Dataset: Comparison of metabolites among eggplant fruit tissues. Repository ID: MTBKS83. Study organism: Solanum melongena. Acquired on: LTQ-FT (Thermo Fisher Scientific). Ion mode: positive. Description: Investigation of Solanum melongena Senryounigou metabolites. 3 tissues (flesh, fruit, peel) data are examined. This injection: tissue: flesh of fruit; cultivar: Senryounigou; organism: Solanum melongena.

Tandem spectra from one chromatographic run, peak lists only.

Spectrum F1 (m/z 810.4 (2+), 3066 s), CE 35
1222.6 [8] 1221.6 [10] 1165.7 [13] 1164.7 [22] 1066.6 [4] 1065.5 [7] 994.6 [3] 793.4 [10] 788.4 [14] 737.6 [23] 736.6 [100] 727.7 [11] 723.3 [6] 722.7 [13] 682.8 [3] 681.1 [15] 680.1 [51] 666.1 [24]

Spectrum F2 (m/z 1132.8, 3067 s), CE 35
1102.6 [5] 1101.5 [100] 1043.5 [3] 665.4 [5]

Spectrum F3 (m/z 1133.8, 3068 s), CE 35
1102.5 [50] 1101.4 [100] 1043.4 [2] 665.3 [3]

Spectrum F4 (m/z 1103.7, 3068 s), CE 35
1084.6 [15] 1083.6 [17] 1044.6 [18] 1043.4 [35] 893.4 [8] 892.4 [17] 834.5 [7] 667.4 [15] 666.3 [37] 665.3 [100] 648.4 [11] 647.4 [24] 632.3 [8] 608.5 [6] 607.4 [11] 486.4 [10] 485.4 [16] 339.3 [7]

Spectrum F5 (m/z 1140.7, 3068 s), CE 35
1124.7 [4] 1123.7 [9] 1122.6 [19] 1121.6 [32] 1121.0 [2] 1111.8 [4] 1084.6 [4] 1083.6 [17] 1082.6 [52] 1081.6 [100] 1053.4 [3] 1011.6 [3] 1010.5 [5]

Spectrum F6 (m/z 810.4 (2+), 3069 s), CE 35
1222.5 [6] 1221.7 [8] 1166.6 [6] 1165.5 [13] 1164.5 [19] 1065.5 [15] 994.6 [8] 793.2 [10] 788.6 [24] 787.8 [12] 737.5 [26] 736.6 [100] 727.7 [6] 722.8 [21] 681.4 [8] 680.6 [33] 679.8 [61] 666.1 [30]

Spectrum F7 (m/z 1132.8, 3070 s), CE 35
1102.5 [4] 1101.5 [100] 1043.5 [4] 892.3 [2] 665.3 [3]

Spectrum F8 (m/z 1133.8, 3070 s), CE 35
1102.5 [56] 1101.5 [100] 1043.6 [4] 665.4 [2]

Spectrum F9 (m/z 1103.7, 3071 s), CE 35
1084.7 [16] 1083.6 [28] 1045.5 [7] 1044.5 [18] 1043.5 [44] 892.5 [11] 891.7 [7] 834.5 [7] 667.4 [10] 666.3 [45] 665.3 [100] 648.4 [8] 647.4 [22] 632.3 [7] 607.3 [10] 536.1 [7] 486.3 [15] 485.3 [10]

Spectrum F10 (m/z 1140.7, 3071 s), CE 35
1124.6 [3] 1123.7 [7] 1122.7 [23] 1121.7 [45] 1111.8 [3] 1084.8 [8] 1083.7 [23] 1082.6 [55] 1081.6 [100] 1077.6 [2] 1054.8 [2] 1053.6 [3] 1011.7 [4] 1010.7 [2] 914.6 [3]

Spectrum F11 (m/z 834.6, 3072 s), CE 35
818.4 [18] 817.4 [42] 800.6 [23] 799.5 [25] 781.6 [11] 763.5 [11] 592.5 [16] 591.3 [43] 574.7 [26] 573.5 [100] 561.6 [8] 560.9 [15] 539.3 [26] 465.3 [18] 353.0 [11] 335.3 [40] 313.4 [44] 261.4 [15]

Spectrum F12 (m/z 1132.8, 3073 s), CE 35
1102.5 [6] 1101.4 [100] 1043.4 [4] 892.3 [3] 665.5 [4]
